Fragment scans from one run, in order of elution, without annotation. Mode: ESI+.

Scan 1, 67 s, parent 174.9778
138.951: 100 / 156.965: 59 / 120.953: 52 / 158.971: 31 / 140.992: 30 / 110.012: 29 / 106.991: 28 / 100.988: 28 / 139.953: 28 / 140.959: 26 / 118.961: 25 / 174.975: 25 / 130.999: 24 / 152.948: 22 / 122.947: 21 / 116.929: 20 / 138.993: 7

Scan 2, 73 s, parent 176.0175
120.952: 100 / 138.951: 88 / 156.960: 74 / 160.991: 46 / 116.944: 43 / 106.992: 40 / 158.975: 40 / 122.953: 38 / 140.942: 36 / 146.996: 36 / 148.989: 36 / 163.957: 36 / 174.109: 36 / 104.129: 35 / 168.969: 35 / 166.999: 33 / 134.943: 31 / 139.954: 31 / 118.042: 30 / 114.082: 28 / 148.108: 28 / 92.049: 25

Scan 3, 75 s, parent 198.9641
156.961: 100 / 140.961: 79 / 138.955: 69 / 176.987: 69 / 174.977: 52 / 116.008: 42 / 170.931: 41 / 120.991: 40 / 140.997: 40 / 125.057: 38 / 127.947: 35 / 137.967: 33 / 140.942: 29 / 158.973: 28 / 172.988: 25 / 181.152: 21 / 193.997: 18 / 181.192: 11

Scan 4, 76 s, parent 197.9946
138.950: 100 / 156.964: 89 / 158.976: 66 / 174.974: 59 / 120.957: 57 / 140.959: 54 / 175.974: 38 / 175.041: 37 / 122.946: 35 / 168.970: 34 / 186.936: 33 / 176.979: 32 / 119.085: 31 / 141.951: 29 / 154.993: 28 / 96.936: 28 / 117.941: 27 / 141.977: 27 / 159.990: 26 / 124.055: 23 / 159.143: 17 / 98.013: 15

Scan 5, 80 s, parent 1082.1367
144.083: 100 / 161.102: 89 / 160.033: 36 / 158.090: 35 / 162.115: 34 / 861.699: 33 / 145.083: 31 / 906.698: 30 / 815.230: 26 / 65.087: 25 / 163.087: 25 / 739.678: 22 / 916.463: 22 / 965.348: 22 / 922.003: 22 / 925.820: 20 / 943.979: 20

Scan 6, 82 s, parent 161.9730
144.080: 100 / 157.106: 39 / 125.978: 34 / 145.083: 34 / 134.940: 28 / 107.045: 27 / 115.960: 27 / 101.949: 26 / 99.963: 25 / 126.971: 23 / 128.048: 23 / 102.091: 21 / 98.963: 19 / 106.963: 18 / 152.945: 16 / 124.079: 14

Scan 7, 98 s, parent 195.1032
174.972: 100 / 138.948: 71 / 156.974: 48 / 156.956: 29 / 148.957: 27 / 158.975: 27 / 171.048: 26 / 145.014: 25 / 96.998: 24 / 138.966: 24 / 140.954: 24 / 84.917: 23 / 136.919: 23 / 188.031: 21 / 132.004: 20 / 133.104: 19 / 156.035: 16 / 109.956: 15 / 157.056: 13 / 157.098: 4

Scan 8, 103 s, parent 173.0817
156.964: 100 / 138.950: 90 / 152.955: 56 / 116.931: 41 / 157.968: 41 / 90.905: 31 / 116.972: 31 / 120.955: 30 / 136.938: 29 / 120.938: 23 / 134.947: 22 / 120.923: 21 / 120.971: 15 / 141.089: 15 / 117.934: 11 / 144.138: 10 / 171.108: 9

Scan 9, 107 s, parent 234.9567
216.938: 100 / 184.981: 95 / 100.954: 92 / 125.935: 92 / 135.072: 89 / 110.033: 82 / 151.036: 81 / 120.984: 76 / 134.946: 76 / 166.937: 68 / 180.925: 65 / 160.976: 63 / 140.983: 61 / 136.921: 60 / 154.060: 58 / 194.963: 58 / 107.047: 56 / 198.928: 56 / 161.945: 55 / 165.897: 55 / 174.975: 42 / 196.936: 34

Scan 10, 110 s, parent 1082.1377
144.080: 100 / 161.106: 87 / 573.810: 16 / 143.067: 15 / 157.078: 13 / 160.043: 13 / 163.112: 13 / 162.109: 12 / 921.997: 12 / 944.018: 12 / 922.698: 11 / 145.085: 11 / 901.217: 11 / 133.980: 10 / 155.055: 10 / 305.126: 10 / 923.036: 7 / 161.001: 6 / 173.074: 2 / 1006.891: 2 / 1079.037: 2

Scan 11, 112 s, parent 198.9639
138.949: 100 / 156.964: 99 / 140.957: 56 / 162.977: 43 / 176.987: 43 / 174.970: 39 / 134.944: 36 / 97.969: 35 / 106.992: 34 / 116.934: 34 / 158.967: 32 / 115.058: 32 / 178.920: 31 / 122.953: 30 / 114.947: 28 / 120.955: 28 / 119.966: 27 / 141.941: 27 / 152.953: 27 / 170.060: 26 / 150.948: 24 / 153.954: 24

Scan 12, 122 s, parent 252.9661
234.952: 100 / 198.929: 79 / 216.939: 73 / 149.935: 33 / 67.092: 32 / 217.941: 29 / 147.119: 27 / 176.011: 24 / 201.879: 24 / 177.915: 22 / 132.952: 22 / 196.894: 21 / 169.019: 20 / 169.127: 20 / 182.981: 19 / 237.903: 19 / 189.963: 18 / 235.944: 18 / 199.168: 14 / 118.961: 9

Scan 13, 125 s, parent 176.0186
156.961: 100 / 138.950: 55 / 120.929: 44 / 122.951: 43 / 174.112: 42 / 140.975: 41 / 158.960: 41 / 155.983: 39 / 141.039: 37 / 126.971: 36 / 157.965: 35 / 140.935: 34 / 139.949: 32 / 91.904: 28 / 134.944: 28 / 120.953: 27 / 140.943: 27 / 134.977: 24

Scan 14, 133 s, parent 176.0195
138.955: 100 / 120.955: 56 / 143.990: 45 / 106.991: 33 / 140.964: 31 / 134.938: 29 / 156.963: 28 / 140.916: 26 / 150.958: 25 / 168.967: 25 / 123.847: 23 / 167.962: 23 / 157.990: 23 / 140.945: 21 / 130.074: 19 / 158.970: 19 / 159.188: 17 / 159.030: 13 / 135.104: 7

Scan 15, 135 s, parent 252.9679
234.951: 100 / 198.923: 70 / 239.933: 49 / 171.924: 48 / 186.936: 42 / 158.932: 41 / 195.055: 40 / 119.037: 39 / 118.998: 38 / 235.967: 38 / 153.026: 37 / 199.930: 35 / 157.890: 34 / 136.919: 33 / 160.911: 33 / 180.922: 32 / 107.092: 31 / 177.912: 31 / 216.938: 31 / 235.945: 31 / 236.894: 29 / 138.960: 27

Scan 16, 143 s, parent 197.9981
174.973: 100 / 138.962: 71 / 156.964: 55 / 146.981: 38 / 116.933: 36 / 140.964: 36 / 158.968: 33 / 120.949: 32 / 175.974: 31 / 136.970: 29 / 157.967: 29 / 87.984: 26 / 164.873: 24

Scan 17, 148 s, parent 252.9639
216.941: 100 / 234.950: 84 / 198.934: 72 / 252.961: 70 / 199.936: 68 / 121.107: 54 / 235.956: 54 / 213.922: 49 / 140.916: 47 / 236.939: 47 / 173.931: 46 / 158.930: 45 / 224.919: 45 / 116.991: 44 / 182.933: 44 / 135.120: 43 / 136.073: 40 / 221.058: 40 / 195.929: 37 / 120.953: 36 / 182.976: 36 / 230.024: 35

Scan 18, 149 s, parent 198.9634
138.948: 100 / 156.963: 48 / 158.966: 35 / 176.987: 31 / 116.976: 30 / 178.930: 28 / 122.938: 28 / 139.954: 26 / 168.982: 26 / 159.940: 25 / 178.978: 24 / 106.993: 23 / 116.931: 22 / 122.956: 22 / 140.964: 22 / 157.960: 20 / 101.951: 18 / 174.978: 18 / 96.940: 15 / 171.116: 15 / 68.945: 14 / 164.871: 12

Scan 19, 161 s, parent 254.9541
234.953: 100 / 198.931: 94 / 252.954: 51 / 216.941: 36 / 235.958: 32 / 218.935: 28 / 158.985: 28 / 131.084: 27 / 138.965: 24 / 236.950: 22 / 200.916: 21 / 208.922: 20 / 178.920: 20 / 139.926: 19 / 185.928: 18 / 175.078: 18 / 183.917: 17

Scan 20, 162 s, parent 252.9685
234.952: 100 / 198.927: 83 / 200.931: 60 / 147.929: 48 / 182.919: 42 / 126.994: 40 / 178.909: 40 / 121.065: 38 / 120.951: 34 / 138.959: 33 / 216.937: 32 / 127.039: 31 / 183.016: 31 / 174.985: 30 / 235.970: 30 / 115.963: 28 / 146.911: 28 / 153.949: 18 / 84.938: 13 / 238.843: 13 / 103.057: 12

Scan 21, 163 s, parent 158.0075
124.972: 100 / 97.957: 83 / 134.942: 81 / 155.983: 45 / 133.984: 43 / 142.988: 41 / 98.984: 40 / 116.938: 36 / 152.955: 36 / 88.982: 35 / 120.075: 33 / 115.967: 31 / 120.938: 31 / 115.056: 26 / 118.928: 25 / 88.952: 14

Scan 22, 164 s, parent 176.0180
156.963: 100 / 120.943: 51 / 139.953: 51 / 158.966: 49 / 120.952: 49 / 154.953: 44 / 138.955: 43 / 140.959: 40 / 122.948: 36 / 115.967: 35 / 124.975: 35 / 121.954: 32 / 157.964: 28 / 116.932: 27 / 159.968: 27 / 112.910: 24 / 146.972: 24 / 172.841: 22

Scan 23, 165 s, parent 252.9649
198.928: 100 / 234.952: 95 / 216.928: 59 / 200.936: 45 / 134.945: 43 / 178.928: 43 / 183.909: 39 / 180.917: 38 / 236.943: 38 / 93.070: 35 / 117.928: 34 / 164.909: 34 / 217.929: 34 / 151.105: 33 / 153.064: 32 / 177.965: 32 / 146.912: 31 / 158.927: 30 / 217.962: 30 / 242.921: 30 / 147.912: 28 / 250.971: 27

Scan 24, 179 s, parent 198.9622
174.975: 100 / 116.975: 55 / 120.954: 51 / 138.953: 51 / 156.961: 41 / 122.015: 39 / 158.971: 38 / 152.958: 34 / 121.949: 32 / 176.972: 31 / 101.949: 31 / 150.956: 31 / 122.947: 29 / 158.967: 29 / 156.981: 28 / 175.974: 27 / 182.914: 25 / 116.931: 24 / 96.048: 21 / 140.960: 20 / 160.837: 16 / 193.225: 13

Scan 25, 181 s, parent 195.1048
156.961: 100 / 174.974: 70 / 138.950: 63 / 120.952: 45 / 171.035: 44 / 128.971: 34 / 160.918: 30 / 98.913: 28 / 116.927: 24 / 163.965: 17

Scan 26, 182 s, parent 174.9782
138.951: 100 / 156.962: 66 / 138.995: 41 / 140.960: 38 / 128.957: 33 / 148.964: 33 / 122.949: 33 / 120.954: 32 / 134.942: 29 / 138.967: 29 / 88.978: 27 / 100.940: 25 / 152.953: 24 / 154.988: 24 / 106.958: 17

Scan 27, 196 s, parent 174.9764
156.962: 100 / 138.952: 94 / 174.974: 71 / 106.963: 45 / 134.942: 40 / 116.981: 39 / 120.960: 39 / 124.970: 39 / 158.975: 39 / 74.930: 36 / 137.976: 36 / 143.895: 36 / 120.938: 35 / 133.978: 34 / 166.960: 32 / 140.951: 31 / 141.951: 26 / 122.949: 24 / 139.945: 24 / 135.002: 23

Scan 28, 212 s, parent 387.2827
205.127: 100 / 260.915: 52 / 247.102: 50 / 124.988: 46 / 197.129: 38 / 327.386: 38 / 194.900: 36 / 222.050: 36 / 127.034: 34 / 223.060: 34 / 203.137: 34 / 218.123: 34 / 107.970: 33 / 149.027: 33 / 95.087: 32 / 227.856: 32 / 336.049: 32 / 232.926: 31 / 234.892: 28 / 239.127: 28 / 248.132: 27 / 276.082: 27

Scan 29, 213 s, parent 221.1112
134.945: 100 / 161.072: 43 / 170.976: 40 / 132.088: 38 / 145.012: 36 / 154.072: 36 / 156.097: 36 / 141.937: 33 / 216.955: 33 / 106.992: 31 / 124.999: 31 / 139.061: 30 / 140.959: 30 / 172.936: 30 / 194.067: 30 / 122.949: 28 / 151.002: 27 / 150.951: 24 / 197.923: 18 / 192.879: 15

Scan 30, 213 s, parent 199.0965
156.967: 100 / 140.964: 64 / 153.969: 28 / 106.992: 28 / 143.161: 26 / 105.071: 24 / 157.963: 24 / 138.950: 23 / 134.942: 22 / 126.972: 20 / 142.017: 20 / 176.984: 19 / 174.977: 19 / 116.930: 18 / 156.922: 18 / 138.028: 17 / 136.938: 15 / 158.970: 14 / 120.953: 14 / 116.975: 12 / 175.023: 11

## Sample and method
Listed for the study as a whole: Acropora, Porites
Instrument: maXis
Material: coral or algae tissue disc
Method: maXis qTOF positive mode
Extract: 70% methanol
Transect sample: A
Setting: Starbuck island
Dataset: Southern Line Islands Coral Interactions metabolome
